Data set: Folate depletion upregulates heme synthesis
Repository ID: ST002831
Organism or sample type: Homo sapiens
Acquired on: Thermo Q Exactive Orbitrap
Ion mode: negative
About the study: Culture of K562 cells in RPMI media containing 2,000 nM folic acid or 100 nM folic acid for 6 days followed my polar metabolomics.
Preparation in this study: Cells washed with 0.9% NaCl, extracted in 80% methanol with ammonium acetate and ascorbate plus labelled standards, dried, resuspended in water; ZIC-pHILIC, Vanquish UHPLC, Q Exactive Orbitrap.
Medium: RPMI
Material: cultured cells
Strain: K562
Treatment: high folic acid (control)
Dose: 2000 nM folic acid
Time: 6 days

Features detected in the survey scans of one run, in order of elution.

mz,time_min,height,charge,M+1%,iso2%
141.030,3.47,3.1e5,-,-,-
267.062,3.47,3.0e5,1,20,-
259.057,3.47,2.9e5,-,-,-
259.060,3.47,2.3e5,-,-,-
188.056,3.47,2.3e5,-,-,-
243.062,3.47,2.2e5,-,-,-
285.042,3.47,2.0e5,-,-,-
169.025,3.47,1.8e5,-,-,-
170.009,3.47,1.7e5,-,-,-
325.056,3.47,1.3e5,-,-,-
95.025,3.47,1.1e5,-,-,-
283.093,3.47,9.7e4,-,-,-
341.116,3.47,9.3e4,-,-,-
343.067,3.47,9.2e4,-,-,-
176.056,3.47,9.2e4,-,-,-
422.034,3.47,9.1e4,-,-,-
793.547,3.47,8.5e4,-,-,-
203.020,3.50,8.1e5,-,-,-
214.035,3.50,7.9e5,-,-,-
230.067,3.50,7.4e5,-,-,-
182.046,3.50,6.0e5,-,-,-
237.040,3.50,3.2e5,-,-,-
146.046,3.50,3.1e5,-,-,-
206.067,3.50,2.8e5,-,-,-
93.046,3.50,2.4e5,-,-,-
545.077,3.50,2.0e5,-,-,-
201.051,3.50,2.0e5,-,-,-
136.004,3.50,1.9e5,-,-,-
308.041,3.50,1.8e5,-,-,-
201.976,3.50,1.5e5,-,-,-
145.050,3.50,1.5e5,-,-,-
209.009,3.50,1.2e5,-,-,-
147.030,3.50,1.1e5,-,-,-
276.044,3.50,1.1e5,-,-,-
343.078,3.50,1.0e5,-,-,-
165.041,3.50,9.6e4,-,-,-
193.062,3.50,9.3e4,-,-,-
372.057,3.50,9.3e4,-,-,-
253.019,3.50,9.0e4,-,-,-
122.048,3.50,8.6e4,-,-,-
274.056,3.54,6.9e5,1,13,-
373.041,3.54,5.7e5,1,14,-
399.057,3.54,4.3e5,1,22,-
110.025,3.54,3.7e5,-,-,-
300.072,3.54,3.2e5,-,-,-
242.030,3.54,2.8e5,-,-,-
166.014,3.54,1.5e5,-,-,-
269.030,3.54,1.4e5,-,-,-
134.044,3.54,1.4e5,-,-,-
259.064,3.54,1.3e5,-,-,-
142.998,3.54,1.2e5,-,-,-
135.945,3.54,1.1e5,-,-,-
236.020,3.54,1.1e5,-,-,-
251.067,3.54,1.1e5,-,-,-
380.080,3.54,1.0e5,-,-,-
281.030,3.54,8.8e4,-,-,-
407.099,3.56,1.5e5,-,-,-
212.056,3.57,8.4e5,1,10,-
205.035,3.57,8.2e5,-,-,-
271.045,3.57,5.5e5,1,13,-
408.095,3.57,5.4e5,1,15,-
385.041,3.57,4.0e5,-,-,-
351.057,3.57,3.4e5,1,14,-
392.083,3.57,2.9e5,-,-,-
313.067,3.57,2.9e5,-,-,-
189.040,3.57,2.1e5,-,-,-
98.025,3.57,1.9e5,-,-,-
287.088,3.57,1.9e5,-,-,-
255.089,3.57,1.6e5,-,-,-
320.062,3.57,1.4e5,-,-,-
291.072,3.57,1.4e5,-,-,-
314.015,3.57,1.4e5,-,-,-
233.012,3.57,1.3e5,-,-,-
350.088,3.57,1.1e5,-,-,-
122.025,3.57,1.1e5,-,-,-
150.019,3.57,1.1e5,-,-,-
279.051,3.57,1.0e5,-,-,-
169.098,3.57,9.1e4,-,-,-
255.014,3.57,8.8e4,-,-,-
186.077,3.57,8.7e4,-,-,-
223.072,3.57,8.5e4,-,-,-
252.051,3.57,8.2e4,-,-,-
334.078,3.61,7.3e5,1,15,12
241.046,3.61,2.3e5,-,-,-
150.056,3.61,2.3e5,-,-,-
191.082,3.61,2.2e5,-,-,-
321.046,3.61,2.0e5,-,-,-
208.025,3.61,1.7e5,-,-,-
246.062,3.61,1.4e5,-,-,-
335.062,3.61,1.4e5,-,-,-
169.062,3.61,1.2e5,-,-,-
343.031,3.61,1.2e5,-,-,-
276.072,3.61,1.0e5,-,-,-
196.998,3.61,8.6e4,-,-,-
442.127,3.61,8.2e4,-,-,-
229.083,3.61,8.2e4,-,-,-
81.046,3.65,6.7e5,-,-,-
345.046,3.65,6.5e5,1,10,-
305.051,3.65,6.0e5,1,16,-
285.073,3.65,5.6e5,1,13,-
355.031,3.65,4.7e5,1,17,-
209.057,3.65,4.4e5,-,-,-
177.022,3.65,3.9e5,-,-,-
367.052,3.65,3.5e5,1,18,-
249.025,3.65,3.3e5,-,-,-
203.056,3.65,2.3e5,-,-,-
253.083,3.65,2.2e5,-,-,-
341.051,3.65,1.9e5,-,-,-
251.060,3.65,1.8e5,-,-,-
299.088,3.65,1.7e5,-,-,-
421.110,3.65,1.4e5,-,-,-
178.026,3.65,1.2e5,-,-,-
229.054,3.65,1.1e5,-,-,-
213.040,3.68,7.9e5,-,-,-
195.030,3.68,3.1e5,-,-,-
84.009,3.68,2.6e5,-,-,-
361.041,3.68,2.1e5,-,-,-
335.025,3.68,1.7e5,-,-,-
96.977,3.68,1.5e5,-,-,-
233.154,3.68,1.2e5,-,-,-
347.062,3.68,1.1e5,-,-,-
345.094,3.68,1.0e5,-,-,-
184.062,3.72,3.8e5,-,-,-
166.051,3.72,2.4e5,-,-,-
203.002,3.72,1.9e5,-,-,-
153.019,3.72,1.8e5,-,-,-
178.014,3.72,1.3e5,-,-,-
179.056,3.72,1.1e5,-,-,-
154.087,3.72,1.0e5,-,-,-
301.056,3.72,9.6e4,-,-,-
254.078,3.72,9.3e4,-,-,-
297.025,3.72,9.3e4,-,-,-
369.057,3.72,9.1e4,-,-,-
260.077,3.72,8.6e4,-,-,-
290.105,3.72,8.5e4,-,-,-
284.041,3.75,4.5e5,1,21,-
185.075,3.75,3.6e5,-,-,-
385.041,3.75,3.6e5,-,-,-
100.985,3.75,3.1e5,-,-,-
229.016,3.75,3.0e5,-,-,-
95.980,3.75,2.0e5,-,-,-
226.047,3.75,1.8e5,-,-,-
289.020,3.75,1.7e5,-,-,-
127.040,3.75,1.6e5,-,-,-
155.035,3.75,1.4e5,-,-,-
154.051,3.75,1.3e5,-,-,-
333.092,3.75,1.2e5,-,-,-
207.041,3.75,9.9e4,-,-,-
240.013,3.75,8.6e4,-,-,-
184.997,3.79,6.0e5,-,-,-
393.008,3.79,5.9e5,1,18,2
204.051,3.79,4.3e5,-,-,-
185.023,3.79,3.4e5,-,-,-
172.958,3.79,3.1e5,-,-,-
125.996,3.79,2.8e5,-,-,-
331.078,3.79,1.5e5,-,-,-
282.081,3.79,1.5e5,-,-,-
325.184,3.79,1.5e5,-,-,-
141.067,3.79,1.1e5,-,-,-
111.020,3.79,1.0e5,-,-,-
154.062,3.79,8.3e4,-,-,-
289.101,3.82,5.4e5,-,-,-
96.993,3.82,4.1e5,-,-,-
137.036,3.82,4.0e5,-,-,-
371.026,3.82,3.0e5,1,18,-
115.076,3.82,2.3e5,-,-,-
141.991,3.82,1.7e5,-,-,-
193.062,3.82,1.4e5,-,-,-
257.077,3.82,1.3e5,-,-,-
373.078,3.82,9.9e4,-,-,-
289.039,3.84,1.9e5,1,33,-
185.079,3.86,2.3e5,-,-,-
185.026,3.86,2.2e5,-,-,-
124.004,3.86,2.1e5,-,-,-
98.001,3.86,1.6e5,-,-,-
211.036,3.86,1.2e5,-,-,-
80.998,3.86,1.1e5,-,-,-
213.088,3.86,1.0e5,-,-,-
255.014,3.86,8.7e4,-,-,-
289.056,3.90,2.8e5,-,-,-
428.045,3.90,1.7e5,-,-,-
333.046,3.90,1.6e5,-,-,-
256.236,3.90,1.6e5,-,-,-
273.941,3.90,9.0e4,-,-,-
152.035,3.93,2.5e5,-,-,-
210.002,3.93,2.0e5,-,-,-
126.999,3.93,1.3e5,-,-,-
184.990,3.93,1.2e5,-,-,-
376.089,3.93,1.2e5,-,-,-
181.062,3.93,1.2e5,-,-,-
172.061,3.93,9.7e4,-,-,-
112.004,3.97,8.0e5,-,-,-
99.009,3.97,7.6e5,-,-,-
282.025,3.97,2.5e5,-,-,-
314.052,3.97,2.4e5,1,21,-
255.062,3.97,1.8e5,-,-,-
235.121,3.97,1.8e5,-,-,-
129.030,3.97,1.1e5,-,-,-
259.057,3.97,1.1e5,-,-,-
847.594,3.97,1.0e5,-,-,-
